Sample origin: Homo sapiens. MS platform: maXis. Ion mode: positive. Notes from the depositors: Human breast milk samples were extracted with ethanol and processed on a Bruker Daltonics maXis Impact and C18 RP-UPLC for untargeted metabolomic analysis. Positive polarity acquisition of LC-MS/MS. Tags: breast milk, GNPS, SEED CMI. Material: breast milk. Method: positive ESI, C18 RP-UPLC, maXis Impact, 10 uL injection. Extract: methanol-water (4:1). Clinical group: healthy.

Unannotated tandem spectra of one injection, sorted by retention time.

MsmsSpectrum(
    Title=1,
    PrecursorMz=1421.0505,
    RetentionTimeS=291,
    moz=[98.0961,183.1478,211.1443,211.1784,212.1828,239.1751,336.2273,337.2253,354.1771,421.3112,449.3153,453.2455,529.2901,1421.0371],
    i=[1444,1748,1316,6914,2288,9312,10000,1471,1282,2996,3049,2700,1235,1525]
)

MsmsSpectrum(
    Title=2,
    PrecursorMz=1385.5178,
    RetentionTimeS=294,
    moz=[211.1439,226.1190,227.1270,245.1319,327.1653,341.1789,345.1776,346.1809,436.2543,437.2564,555.3089,697.3566,780.4163,781.4244],
    i=[1434,6084,810,762,1093,757,10000,1317,2666,831,922,922,2383,1930]
)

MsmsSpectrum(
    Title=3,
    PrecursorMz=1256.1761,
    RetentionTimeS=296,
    moz=[197.1246,211.1449,226.1171,226.1509,268.1627,323.1689,340.1598,410.2351,436.2563,438.2369,453.2465,480.3149,566.3375,598.2921],
    i=[1405,5200,10000,2490,1710,2251,5034,3105,4058,2411,2969,1941,2211,1631]
)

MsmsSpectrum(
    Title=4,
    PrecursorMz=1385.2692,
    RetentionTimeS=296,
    moz=[183.1493,211.1430,226.1176,248.1208,323.1697,345.1764,346.1801,436.2556,437.2558,533.3053,555.3207,780.4266,781.4216,1385.2831],
    i=[1284,1240,9033,1125,993,10000,1760,5322,2418,993,2255,2312,1359,3235]
)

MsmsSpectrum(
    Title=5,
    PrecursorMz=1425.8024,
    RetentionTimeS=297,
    moz=[183.1488,211.1435,226.1187,323.1729,327.1667,408.2587,436.2546,470.2428,511.2877,598.3012,624.3676,1059.6134,1189.9133,1190.1619],
    i=[3679,3579,10000,2737,2737,2164,7642,2133,2878,2788,4329,2103,2122,2460]
)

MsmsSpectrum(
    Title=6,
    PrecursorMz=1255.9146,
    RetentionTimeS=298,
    moz=[183.1484,211.1437,226.1188,309.1533,323.1711,327.1663,341.1836,436.2548,438.2342,439.2367,511.2852,624.3644,697.3688,1059.6141],
    i=[2561,2700,6636,1672,2380,2081,1860,3584,10000,3269,1956,1416,1495,1886]
)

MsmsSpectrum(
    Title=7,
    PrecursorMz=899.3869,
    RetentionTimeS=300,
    moz=[110.0721,129.0999,183.1488,198.1212,211.1443,217.1315,226.1173,227.1203,323.1725,327.1639,339.1986,354.1767,436.2562,624.3688],
    i=[2195,2284,4751,3669,6348,2290,10000,2219,4419,3257,2546,2107,3083,2465]
)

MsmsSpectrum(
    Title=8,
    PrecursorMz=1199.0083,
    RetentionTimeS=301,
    moz=[183.1498,211.1440,226.1186,226.1525,323.1729,327.1634,436.2529,448.2244,511.2888,598.2999,624.3687,687.3816,687.8843,1059.6256],
    i=[5112,3862,10000,2002,1979,2671,4409,1907,1891,2896,1963,2462,2446,2822]
)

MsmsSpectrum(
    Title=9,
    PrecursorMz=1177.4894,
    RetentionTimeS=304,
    moz=[183.1491,198.1241,211.1435,226.1190,227.1205,323.1707,327.1671,341.1815,342.1851,436.2549,511.2848,624.3716,905.4901,1059.6180],
    i=[1544,1581,2064,10000,1460,2125,1425,7466,1841,2554,1586,1359,1528,1497]
)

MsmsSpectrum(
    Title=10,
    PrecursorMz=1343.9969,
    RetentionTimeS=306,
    moz=[197.1294,226.1178,323.1712,341.1789,381.2226,399.2333,436.2561,438.2333,439.2357,598.3148,624.3779,640.3829,1059.6089,1280.0902],
    i=[993,1611,1724,1177,772,750,967,10000,2949,828,817,866,1300,933]
)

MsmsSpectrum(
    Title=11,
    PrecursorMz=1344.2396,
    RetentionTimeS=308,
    moz=[143.1199,183.1495,226.1184,268.1302,286.1375,323.1666,341.1754,342.1929,436.2592,438.2327,439.2375,624.3705,1059.6165,1061.6196],
    i=[887,1572,3533,1377,971,1978,1747,1254,1254,10000,2930,1186,1158,895]
)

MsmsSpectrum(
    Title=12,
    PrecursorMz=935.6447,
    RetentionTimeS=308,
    moz=[183.1494,198.1222,211.1406,212.1451,226.1174,226.1536,282.1797,323.1681,436.2572,507.2354,511.2833,533.3087,624.3752,697.3646],
    i=[2327,1993,4971,2272,10000,2111,1998,2233,2678,2979,2135,2096,2067,2042]
)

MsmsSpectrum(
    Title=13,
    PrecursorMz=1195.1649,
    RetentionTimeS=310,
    moz=[183.1488,211.1441,226.1182,268.1276,286.1382,323.1721,381.2132,399.2224,436.2544,511.2855,598.3033,624.3728,1059.6150,1143.6469],
    i=[5054,5127,10000,5073,4287,3870,5630,5425,5747,2900,3306,3208,3708,3645]
)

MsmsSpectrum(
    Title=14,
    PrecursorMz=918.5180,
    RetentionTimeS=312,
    moz=[183.1485,198.1234,211.1445,226.1180,268.1289,323.1707,327.1662,354.1760,436.2557,453.2457,507.2209,598.3043,624.3687,640.3751],
    i=[5415,2219,5366,10000,2056,3423,1874,2397,2666,1869,1938,1874,2839,1921]
)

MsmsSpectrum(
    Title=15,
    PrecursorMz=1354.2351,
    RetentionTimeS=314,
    moz=[183.1505,226.1190,268.1668,367.2351,410.2392,453.2428,465.2105,473.2356,480.3159,566.3243,578.2928,1167.6030,1171.6060,1172.6123],
    i=[5249,6235,8296,6426,10000,6450,6050,7480,5903,7988,6772,4468,4543,5513]
)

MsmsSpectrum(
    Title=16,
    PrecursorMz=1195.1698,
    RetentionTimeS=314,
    moz=[183.1494,211.1428,226.1175,268.1281,286.1387,323.1735,327.1653,381.2127,399.2220,436.2540,511.2850,598.3048,1060.5839,1143.6487],
    i=[2791,3362,10000,7251,5303,3782,3328,4915,4590,4109,2566,3540,2517,3989]
)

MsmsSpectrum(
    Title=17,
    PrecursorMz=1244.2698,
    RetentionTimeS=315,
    moz=[185.0922,226.1178,268.1294,286.1407,323.1725,341.1805,342.1830,371.2261,381.2116,399.2214,436.2592,1171.6244,1172.1176,1172.6152],
    i=[2036,10000,5078,3967,1871,6514,2030,1915,2250,4226,2198,2192,2993,2385]
)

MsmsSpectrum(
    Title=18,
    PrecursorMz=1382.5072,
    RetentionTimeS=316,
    moz=[211.1438,226.1196,268.1664,367.2316,410.2431,453.2498,460.2136,480.3194,578.2966,736.3688,1167.6083,1363.7235,1364.7233,1365.7321],
    i=[5659,7461,7905,5688,5962,6333,4492,5479,6797,6265,4727,10000,8047,4846]
)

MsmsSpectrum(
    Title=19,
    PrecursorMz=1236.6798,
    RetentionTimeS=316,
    moz=[183.1490,198.1226,226.1175,268.1307,286.1393,323.1722,341.1824,381.2134,399.2222,436.2575,511.2859,624.3704,888.4769,905.4781],
    i=[1606,1359,9062,1656,1659,1289,10000,2322,1816,2158,2418,1461,1449,1306]
)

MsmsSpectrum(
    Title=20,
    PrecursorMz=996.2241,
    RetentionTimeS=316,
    moz=[183.1487,197.1275,211.1444,226.1189,268.1284,286.1391,309.1524,323.1732,327.1639,354.1769,381.2150,399.2238,436.2573,624.3690],
    i=[4861,1887,5010,10000,3621,2764,2166,2336,1857,2356,2732,1875,2256,2159]
)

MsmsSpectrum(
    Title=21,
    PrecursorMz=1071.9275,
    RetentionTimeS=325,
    moz=[115.0874,183.1482,197.1290,198.1235,211.1442,226.1188,323.1708,354.1781,436.2539,453.2427,487.2675,624.3717,640.3781,862.4747],
    i=[1517,3230,1588,1738,5029,10000,2231,2183,2444,1591,1710,2966,1959,1517]
)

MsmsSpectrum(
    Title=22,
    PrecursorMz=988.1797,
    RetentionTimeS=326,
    moz=[110.0718,183.1516,211.1449,226.1182,323.1717,354.1822,436.2533,507.2264,511.2866,598.3023,624.3726,640.3884,640.8810,697.3668],
    i=[2466,3198,3794,10000,4270,2686,2871,1787,2307,1804,2051,3396,2263,1902]
)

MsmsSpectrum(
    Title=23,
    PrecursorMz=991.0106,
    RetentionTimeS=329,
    moz=[183.1502,198.1266,211.1426,226.1185,227.1203,228.1333,323.1745,339.2011,354.1771,436.2571,507.2248,624.3736,640.3738,640.8937],
    i=[6299,4343,5620,10000,2725,2900,4551,3779,3909,5923,2815,2712,5659,3171]
)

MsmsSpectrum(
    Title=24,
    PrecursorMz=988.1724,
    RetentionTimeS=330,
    moz=[183.1496,197.1269,211.1466,226.1176,327.1643,354.1767,436.2538,470.2433,511.2912,533.3074,624.3696,640.3736,753.4453,903.2581],
    i=[5225,2355,4509,10000,2817,2954,2520,2224,2673,2056,2561,3005,2683,2039]
)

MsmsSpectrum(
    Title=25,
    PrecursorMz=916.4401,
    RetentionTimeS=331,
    moz=[183.1488,198.1229,211.1462,226.1181,323.1704,327.1682,354.1755,436.2538,507.2248,583.8360,624.3689,625.3764,640.3716,697.3678],
    i=[3804,1890,3877,10000,3323,1967,2466,2170,2166,2136,2656,1934,4453,2874]
)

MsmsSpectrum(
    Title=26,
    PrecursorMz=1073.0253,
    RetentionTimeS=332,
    moz=[183.1499,211.1429,226.1203,298.1754,323.1698,327.1674,354.1736,396.2235,436.2521,598.3031,624.3771,640.3636,697.3827,862.4770],
    i=[4753,3489,10000,2654,2705,2172,2480,2391,2800,2196,2155,2314,2095,2344]
)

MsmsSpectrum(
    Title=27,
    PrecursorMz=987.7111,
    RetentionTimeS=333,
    moz=[115.0875,183.1524,211.1486,226.1193,257.1237,327.1664,354.1783,436.2561,598.2963,624.3656,631.3735,640.3740,640.8759,753.4445],
    i=[2004,3105,2598,10000,2054,2036,2393,2209,1891,1844,2159,3352,1868,1768]
)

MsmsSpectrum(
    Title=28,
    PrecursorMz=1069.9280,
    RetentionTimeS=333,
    moz=[183.1496,198.1278,211.1440,226.1179,323.1736,354.1807,436.2477,440.2492,453.2440,507.2241,511.2949,640.3860,640.8887,697.3797],
    i=[7002,2944,6270,10000,4290,2566,6016,2639,3098,2666,4209,3113,2747,2805]
)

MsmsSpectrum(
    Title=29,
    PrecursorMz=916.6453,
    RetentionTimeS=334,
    moz=[115.0851,129.1019,183.1496,211.1419,226.1202,323.1711,327.1659,354.1756,507.2221,574.8321,624.3650,640.8780,663.4183,862.4953],
    i=[2947,2479,4775,4070,10000,2908,1924,3716,1987,1987,3262,2126,1912,1906]
)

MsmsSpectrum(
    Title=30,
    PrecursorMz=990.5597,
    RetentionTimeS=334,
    moz=[169.1331,183.1494,198.1246,211.1441,226.1202,227.1208,260.1076,323.1695,354.1778,388.1642,507.2300,598.3061,640.3723,640.8816],
    i=[2015,7070,3193,3770,10000,2042,2178,2673,2461,2009,3130,2108,3508,2308]
)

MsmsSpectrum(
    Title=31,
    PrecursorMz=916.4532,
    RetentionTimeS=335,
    moz=[110.0719,115.0889,129.1012,183.1493,198.1242,211.1429,226.1170,233.1269,245.1278,323.1741,339.2028,436.2530,507.2243,753.4431],
    i=[2820,2262,2478,6196,3770,6675,10000,2358,3752,6694,2639,3567,2268,2693]
)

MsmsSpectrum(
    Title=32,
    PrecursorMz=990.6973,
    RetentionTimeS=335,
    moz=[115.0857,183.1498,198.1236,211.1437,217.1387,226.1179,245.1307,323.1697,436.2547,444.2367,624.3727,640.3845,640.8784,862.4808],
    i=[2496,5020,2751,5698,2288,10000,2268,2300,2744,2363,3335,4116,2446,2268]
)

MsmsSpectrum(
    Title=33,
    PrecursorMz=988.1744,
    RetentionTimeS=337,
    moz=[183.1481,211.1447,226.1195,309.1571,323.1752,339.2003,470.2359,484.7929,511.2870,598.3081,624.3616,640.3702,862.4759,902.9990],
    i=[7485,8823,10000,3311,2871,3875,2529,2307,2698,3059,2593,3743,2725,3142]
)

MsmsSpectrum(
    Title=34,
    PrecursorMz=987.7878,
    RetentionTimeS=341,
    moz=[183.1518,211.1437,226.1186,260.1028,309.1560,323.1726,327.1667,436.2553,453.2462,470.2361,507.2233,584.3433,640.3708,697.3598],
    i=[4614,6143,10000,2378,2162,2505,2428,2136,2410,2283,2771,2739,4685,2930]
)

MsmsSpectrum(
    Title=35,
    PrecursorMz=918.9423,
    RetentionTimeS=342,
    moz=[129.1007,183.1492,198.1199,211.1457,226.1199,323.1707,327.1653,379.1743,444.2414,583.8397,624.3707,625.3713,640.3714,905.4840],
    i=[1819,6201,3076,5322,10000,2600,1956,1869,2054,2024,2839,1899,2438,1956]
)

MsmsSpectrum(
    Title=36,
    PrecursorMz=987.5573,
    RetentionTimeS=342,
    moz=[183.1479,211.1432,226.1203,323.1673,327.1671,354.1705,388.1588,453.2413,507.2288,511.2812,624.3794,640.3679,640.8779,641.3704],
    i=[5781,2306,10000,3457,2039,3015,2012,3323,2373,2954,2520,3188,2025,1965]
)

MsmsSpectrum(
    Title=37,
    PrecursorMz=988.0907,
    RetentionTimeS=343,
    moz=[183.1460,211.1477,226.1172,309.1563,323.1713,327.1669,354.1752,436.2612,437.2532,474.7779,598.3016,640.3810,729.4068,903.2629],
    i=[5293,4573,10000,2422,4656,2131,2966,2163,2345,2028,2318,2578,2150,2202]
)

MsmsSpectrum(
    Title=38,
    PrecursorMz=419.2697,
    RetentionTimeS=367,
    moz=[211.1010,229.1096,230.1142,247.1227,248.1245,249.1208,265.1324,266.1330,283.1410,401.2587,419.2672],
    i=[1393,1825,380,4023,751,251,10000,867,1091,297,545]
)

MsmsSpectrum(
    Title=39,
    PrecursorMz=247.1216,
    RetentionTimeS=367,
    moz=[116.9967,124.0889,124.9901,149.0116,174.0308,186.9987,204.0819,211.1026,229.1129,229.2324,247.1229],
    i=[1458,1698,1318,1698,1204,1052,1154,4639,3599,1331,10000]
)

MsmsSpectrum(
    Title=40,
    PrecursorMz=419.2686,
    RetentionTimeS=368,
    moz=[114.0590,211.0976,211.1740,229.1101,230.9445,247.1202,247.1743,248.1250,265.1319,266.1371,280.1599,283.1443,359.0694,375.0400],
    i=[336,1350,264,1707,251,5278,280,1334,10000,1183,287,921,271,309]
)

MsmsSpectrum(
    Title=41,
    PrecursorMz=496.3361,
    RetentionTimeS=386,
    moz=[95.0881,125.0061,178.8894,184.0723,247.9333,250.0876,257.1420,273.1254,275.1454,275.1651,291.1266,293.9934,297.2073,359.0560],
    i=[887,1383,789,10000,754,747,1285,831,1173,1376,908,789,831,992]
)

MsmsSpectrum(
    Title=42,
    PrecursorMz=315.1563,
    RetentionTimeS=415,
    moz=[149.0598,156.9947,205.0617,239.1321,257.1099,257.1441,271.0963,275.1523,276.1549,291.1191,293.1637,294.1747,309.1320,311.1738],
    i=[2983,518,529,1415,467,3096,854,10000,1050,484,3882,511,615,992]
)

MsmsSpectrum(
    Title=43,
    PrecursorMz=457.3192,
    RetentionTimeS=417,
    moz=[239.1335,257.1415,275.1527,276.1572,277.1873,293.1630,294.1668,311.1735],
    i=[1490,2722,10000,1350,505,4353,643,574]
)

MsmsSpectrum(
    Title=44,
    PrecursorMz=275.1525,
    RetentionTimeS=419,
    moz=[72.9607,129.0222,146.9980,147.0400,165.0069,187.0667,223.1489,233.1085,239.1305,240.1334,241.1649,257.1403,259.1453,275.1531],
    i=[199,161,150,158,223,158,230,234,1569,435,276,2981,159,10000]
)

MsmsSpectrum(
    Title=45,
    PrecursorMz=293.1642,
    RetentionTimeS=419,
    moz=[88.0124,137.9722,143.0321,165.0931,179.0278,233.1054,239.1300,255.1265,257.1418,258.1513,275.1526,276.1559,293.1638],
    i=[266,254,242,223,206,357,1826,216,1738,494,10000,1328,4895]
)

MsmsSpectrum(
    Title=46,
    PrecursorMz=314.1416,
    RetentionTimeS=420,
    moz=[105.0332,149.0612,150.0613,174.9852,200.0692,239.1320,257.1416,269.0826,271.0971,275.1526,276.1581,293.1650,309.1360,311.1683],
    i=[1771,3208,1111,954,876,1020,5044,1327,1425,10000,1052,5605,1699,1151]
)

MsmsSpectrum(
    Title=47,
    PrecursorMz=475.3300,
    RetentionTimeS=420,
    moz=[154.9200,239.1300,257.1425,271.1007,275.1540,276.1561,293.1627,294.1682,311.1696,312.1807,318.9639,350.1182,378.7887,457.3212],
    i=[255,1572,1993,269,10000,977,4558,616,762,271,336,257,264,243]
)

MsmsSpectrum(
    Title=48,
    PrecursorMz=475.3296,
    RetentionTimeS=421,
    moz=[239.1346,240.1306,257.1429,258.1450,271.0973,275.1523,276.1555,293.1631,294.1647,311.1741,457.3214],
    i=[1604,366,1387,264,242,10000,964,4382,554,1703,316]
)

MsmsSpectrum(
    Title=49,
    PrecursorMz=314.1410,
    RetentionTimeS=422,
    moz=[80.0500,105.0351,149.0581,208.9719,239.1298,257.1441,269.0878,271.0945,275.1526,276.1570,280.1475,291.1231,293.1643,311.1739],
    i=[623,2227,4192,720,1705,3237,771,1583,10000,1624,684,746,4075,828]
)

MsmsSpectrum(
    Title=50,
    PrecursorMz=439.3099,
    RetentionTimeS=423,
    moz=[201.0162,239.1310,256.0125,257.1416,258.1371,269.0324,269.1259,273.1156,275.1516,276.1584,276.9446,293.1632,294.1678,348.1571],
    i=[638,2225,501,3096,479,497,598,484,10000,1359,453,4617,1688,453]
)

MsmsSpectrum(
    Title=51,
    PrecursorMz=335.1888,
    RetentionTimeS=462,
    moz=[139.0041,140.9844,142.9786,149.0580,157.0165,166.9960,189.0037,191.0042,196.9888,209.0080,317.1801,318.1872,333.1537,335.1919],
    i=[1569,2683,1932,1505,2198,1827,2766,1660,1589,1415,8086,1400,2206,10000]
)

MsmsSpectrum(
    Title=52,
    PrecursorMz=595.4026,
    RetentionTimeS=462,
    moz=[199.0630,280.1148,303.1863,317.1789,318.1844,319.1493,319.1728,335.1900,336.1925,337.1644,339.1731,342.1604,343.2225,358.2072],
    i=[358,326,579,7065,1907,536,559,10000,2183,687,786,439,454,346]
)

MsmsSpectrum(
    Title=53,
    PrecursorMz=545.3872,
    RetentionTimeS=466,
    moz=[136.0850,184.0683,217.0288,258.1181,283.2729,317.1793,318.1838,319.1995,335.1898,336.1951,337.2914,351.1880,353.2039,528.4915],
    i=[506,623,665,544,439,6719,2233,669,10000,2454,615,431,932,464]
)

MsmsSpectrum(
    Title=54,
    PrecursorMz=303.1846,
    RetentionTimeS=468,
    moz=[101.9495,113.0581,133.9282,159.0068,179.0732,219.0667,236.1094,267.1655,281.8293,285.1765,285.2135,286.1726,287.1923,303.1835],
    i=[652,562,652,517,545,731,573,3291,652,3567,618,719,601,10000]
)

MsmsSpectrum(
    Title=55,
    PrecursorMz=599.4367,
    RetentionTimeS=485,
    moz=[319.1952,320.1964,321.2294,337.2060,338.2098,339.2041,355.2160,356.2231],
    i=[2325,536,316,10000,2441,245,2239,228]
)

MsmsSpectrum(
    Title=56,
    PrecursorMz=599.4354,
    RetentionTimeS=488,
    moz=[270.1138,319.1953,320.1949,321.2062,337.2062,338.2085,339.2046,355.2166,356.2202,360.2226],
    i=[223,2072,403,297,10000,1549,265,1591,413,223]
)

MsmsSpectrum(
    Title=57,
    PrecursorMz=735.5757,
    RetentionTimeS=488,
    moz=[104.1058,132.9882,140.0693,184.0733,185.0764,186.0831,186.9462,265.2533,293.1626,337.0964,339.2968,379.2837,380.2867,414.2834],
    i=[319,243,243,5010,931,273,354,253,282,400,265,10000,1584,282]
)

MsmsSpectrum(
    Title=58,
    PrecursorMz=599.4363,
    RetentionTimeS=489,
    moz=[319.1941,320.2031,337.2061,338.2101,339.2047,355.2170,356.2154,365.1020],
    i=[2316,479,10000,2023,333,2595,503,312]
)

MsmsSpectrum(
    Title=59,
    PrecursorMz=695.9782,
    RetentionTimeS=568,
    moz=[158.1292,203.1308,262.1765,317.1874,349.2645,359.2150,449.3142,475.2809,569.4085,591.3745,592.3953,649.4120,650.4214,675.9488],
    i=[5195,10000,5361,5415,6411,8618,5083,6133,5635,8179,5581,9556,9336,9116]
)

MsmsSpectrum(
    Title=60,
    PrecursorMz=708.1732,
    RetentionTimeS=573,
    moz=[184.0753,185.0851,285.0064,299.0647,301.0772,305.0139,355.0676,356.0721,357.0657,358.0773,359.0298,361.0272,362.0235,708.1740],
    i=[10000,1754,2292,2119,2373,2962,2556,1684,5367,3671,2404,2608,2058,7656]
)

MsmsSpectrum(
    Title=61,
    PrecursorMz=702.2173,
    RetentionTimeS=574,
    moz=[167.0559,184.0746,223.0644,225.0433,285.0128,299.0641,341.0248,355.0703,356.0724,357.0701,359.0305,371.1028,429.0899,430.0920],
    i=[2312,5225,4563,2399,2712,6606,1512,10000,3635,3679,5947,2273,1936,1481]
)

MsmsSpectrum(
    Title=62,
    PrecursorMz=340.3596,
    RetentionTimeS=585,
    moz=[112.1207,125.1048,149.0695,158.1529,173.0829,219.8714,227.1404,255.0455,256.2593,268.1730,269.1900,284.2995,327.2870,340.3581],
    i=[595,534,787,801,903,602,609,582,602,650,657,1512,650,10000]
)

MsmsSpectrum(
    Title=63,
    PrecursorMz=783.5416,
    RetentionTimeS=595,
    moz=[87.0445,115.0774,117.0948,175.1343,184.0743,185.0814,203.1381,233.1725,417.2444,475.2833,533.3314,591.3783,707.4590,765.4906],
    i=[1167,1157,1127,1428,10000,1137,926,1315,1743,2354,980,1339,2285,1083]
)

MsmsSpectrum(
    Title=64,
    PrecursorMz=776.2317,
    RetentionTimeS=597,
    moz=[167.0554,223.0629,225.0493,281.0549,285.0128,297.0847,299.0644,300.0591,355.0720,356.0723,357.0725,359.0287,371.1049,429.0874],
    i=[1277,2776,1602,1526,1619,1685,6533,1730,10000,2744,2069,6567,4888,3313]
)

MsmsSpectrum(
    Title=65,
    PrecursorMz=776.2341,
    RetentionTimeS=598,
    moz=[167.0573,223.0637,285.0117,297.0840,299.0640,300.0632,355.0724,356.0728,357.0681,359.0310,360.0286,371.1029,429.0939,445.1216],
    i=[2036,4678,3005,1256,6738,1226,10000,4783,2310,4065,1288,2832,2446,1207]
)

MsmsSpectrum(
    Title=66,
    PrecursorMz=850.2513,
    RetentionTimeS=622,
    moz=[223.0640,281.0540,285.0093,297.0857,299.0634,300.0643,355.0716,356.0729,357.0678,359.0309,371.1019,373.0853,429.0917,430.0904],
    i=[2756,1793,2083,1311,4512,1143,10000,4343,1664,4863,3296,1523,2451,1541]
)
